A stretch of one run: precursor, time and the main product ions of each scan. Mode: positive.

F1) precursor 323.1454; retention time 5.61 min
  323.146 | 100
  290.016 | 21
  253.093 | 19
  251.120 | 34
  233.104 | 25
  215.076 | 17
  162.106 | 18
  129.103 | 15
  84.078 | 22
  77.041 | 17

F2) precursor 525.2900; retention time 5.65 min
  525.287 | 100
  376.209 | 8
  348.204 | 8
  281.170 | 8
  262.086 | 13
  248.168 | 7
  236.151 | 10
  136.081 | 8
  120.078 | 9
  84.078 | 9

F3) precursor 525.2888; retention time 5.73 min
  525.287 | 100
  377.120 | 12
  280.145 | 13
  255.053 | 11
  215.139 | 14
  209.149 | 12
  172.099 | 11
  170.086 | 11
  107.085 | 12
  86.939 | 13

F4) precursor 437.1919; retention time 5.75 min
  437.192 | 100
  435.329 | 29
  311.194 | 26
  303.150 | 39
  263.153 | 27
  239.158 | 30
  141.109 | 31
  129.070 | 31
  111.076 | 26
  110.072 | 33

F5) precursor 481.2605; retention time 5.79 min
  481.261 | 100
  451.057 | 8
  439.114 | 9
  436.710 | 9
  422.704 | 8
  357.223 | 9
  172.049 | 8
  161.100 | 9
  158.089 | 8
  84.046 | 12

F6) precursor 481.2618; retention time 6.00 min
  481.259 | 100
  382.069 | 8
  372.662 | 8
  359.174 | 9
  287.113 | 8
  254.099 | 25
  243.220 | 9
  235.144 | 12
  230.893 | 9
  172.096 | 20

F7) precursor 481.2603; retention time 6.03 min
  481.261 | 100
  322.127 | 13
  254.097 | 18
  195.047 | 13
  186.108 | 17
  172.097 | 31
  153.024 | 13
  144.085 | 13
  117.066 | 13
  110.073 | 20

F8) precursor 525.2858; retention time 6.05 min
  525.287 | 100
  452.063 | 10
  389.699 | 8
  353.719 | 9
  320.880 | 10
  301.183 | 9
  229.118 | 8
  167.035 | 10
  129.104 | 11
  84.042 | 14

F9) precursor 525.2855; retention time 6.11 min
  525.288 | 100
  439.993 | 9
  418.184 | 8
  317.136 | 13
  268.118 | 11
  234.109 | 8
  153.069 | 8
  117.042 | 8
  107.976 | 9
  86.097 | 9

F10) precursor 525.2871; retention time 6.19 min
  525.285 | 100
  479.356 | 9
  459.072 | 9
  363.126 | 9
  337.102 | 12
  287.212 | 9
  240.109 | 9
  186.121 | 8
  139.114 | 11
  101.083 | 11

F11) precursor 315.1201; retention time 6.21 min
  313.097 | 16
  275.117 | 12
  249.143 | 12
  195.987 | 12
  160.954 | 13
  150.059 | 15
  149.060 | 100
  105.034 | 60
  102.089 | 14
  86.966 | 13

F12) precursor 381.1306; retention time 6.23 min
  381.132 | 100
  353.361 | 9
  339.121 | 8
  260.211 | 8
  219.079 | 8
  202.106 | 8
  200.912 | 8
  156.994 | 10
  149.060 | 16
  136.045 | 9

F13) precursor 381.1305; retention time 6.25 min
  381.131 | 100
  301.726 | 10
  228.060 | 8
  221.101 | 7
  219.177 | 9
  213.042 | 7
  186.126 | 8
  177.128 | 9
  147.108 | 8
  86.094 | 8

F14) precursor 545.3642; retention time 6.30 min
  545.365 | 100
  523.278 | 5
  503.315 | 7
  433.228 | 5
  353.164 | 15
  323.182 | 6
  323.157 | 7
  296.164 | 5
  278.932 | 5
  142.024 | 5

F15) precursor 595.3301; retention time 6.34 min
  595.331 | 27
  540.278 | 7
  539.268 | 13
  354.168 | 19
  353.164 | 70
  336.155 | 21
  335.153 | 100
  318.142 | 8
  317.142 | 39
  315.195 | 9

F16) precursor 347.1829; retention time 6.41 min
  347.181 | 100
  292.124 | 14
  291.116 | 20
  263.124 | 8
  235.051 | 8
  172.098 | 9
  151.135 | 8
  120.082 | 8
  111.074 | 8
  100.077 | 10

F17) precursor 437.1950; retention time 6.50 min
  437.194 | 100
  403.105 | 26
  386.157 | 28
  366.145 | 24
  250.105 | 37
  248.166 | 25
  217.045 | 29
  197.132 | 39
  145.099 | 28
  83.063 | 41

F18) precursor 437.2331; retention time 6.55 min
  437.233 | 100
  340.422 | 10
  267.076 | 11
  245.044 | 11
  217.033 | 10
  172.096 | 15
  122.096 | 12
  107.088 | 12
  91.053 | 13
  87.048 | 11

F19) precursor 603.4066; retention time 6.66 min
  603.408 | 100
  516.281 | 7
  435.150 | 7
  425.074 | 8
  378.113 | 7
  376.240 | 12
  319.162 | 6
  315.179 | 7
  285.181 | 6
  207.110 | 6

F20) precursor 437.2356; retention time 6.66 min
  437.236 | 100
  351.808 | 9
  254.005 | 11
  250.888 | 9
  231.958 | 9
  225.014 | 9
  219.044 | 11
  164.926 | 10
  149.130 | 9
  87.048 | 10

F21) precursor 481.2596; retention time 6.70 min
  481.263 | 100
  465.281 | 11
  373.031 | 10
  316.695 | 11
  291.191 | 13
  279.151 | 13
  197.152 | 11
  174.088 | 11
  172.114 | 11
  172.094 | 16

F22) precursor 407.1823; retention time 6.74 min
  407.187 | 100
  367.153 | 15
  296.149 | 30
  248.059 | 14
  242.233 | 14
  215.067 | 16
  207.016 | 14
  173.138 | 14
  138.065 | 15
  119.093 | 15

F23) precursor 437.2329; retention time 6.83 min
  437.233 | 100
  430.728 | 8
  396.165 | 8
  283.082 | 7
  258.105 | 8
  213.068 | 8
  207.136 | 8
  168.062 | 8
  139.071 | 8
  129.111 | 10

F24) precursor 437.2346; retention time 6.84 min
  437.235 | 100
  435.171 | 13
  434.048 | 9
  341.248 | 9
  331.218 | 8
  305.154 | 8
  222.876 | 8
  189.018 | 8
  169.033 | 9
  104.061 | 9

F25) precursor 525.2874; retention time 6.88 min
  525.286 | 100
  323.242 | 9
  294.948 | 9
  244.161 | 8
  207.110 | 8
  174.039 | 8
  172.097 | 16
  164.936 | 8
  101.073 | 9
  96.961 | 9

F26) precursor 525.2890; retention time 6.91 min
  525.288 | 100
  423.167 | 9
  411.123 | 12
  298.942 | 10
  272.020 | 9
  269.148 | 12
  191.023 | 9
  172.187 | 11
  172.102 | 14
  142.122 | 10

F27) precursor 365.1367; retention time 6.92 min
  365.133 | 100
  306.148 | 15
  283.155 | 10
  243.097 | 15
  217.106 | 13
  171.018 | 11
  163.072 | 14
  135.119 | 10
  123.047 | 11
  113.067 | 14

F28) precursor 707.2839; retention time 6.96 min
  565.264 | 6
  537.487 | 16
  533.248 | 8
  367.144 | 7
  366.138 | 39
  365.135 | 100
  356.154 | 7
  177.052 | 6
  172.096 | 6
  116.985 | 6

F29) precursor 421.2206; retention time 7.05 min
  421.221 | 100
  349.205 | 9
  301.105 | 6
  267.119 | 11
  253.164 | 6
  209.127 | 6
  192.977 | 5
  173.096 | 5
  146.997 | 6
  137.051 | 7

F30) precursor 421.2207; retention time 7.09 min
  421.219 | 100
  419.302 | 23
  419.296 | 17
  363.159 | 16
  349.245 | 16
  249.116 | 14
  246.940 | 14
  210.971 | 16
  172.094 | 14
  148.045 | 14

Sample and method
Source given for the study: environmental samples
Acquired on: maXis
Preparation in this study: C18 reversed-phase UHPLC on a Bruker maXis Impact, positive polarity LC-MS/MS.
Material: bacterial isolate
Setting: cave
Title: Cave Bacteria Metabolic Profiling
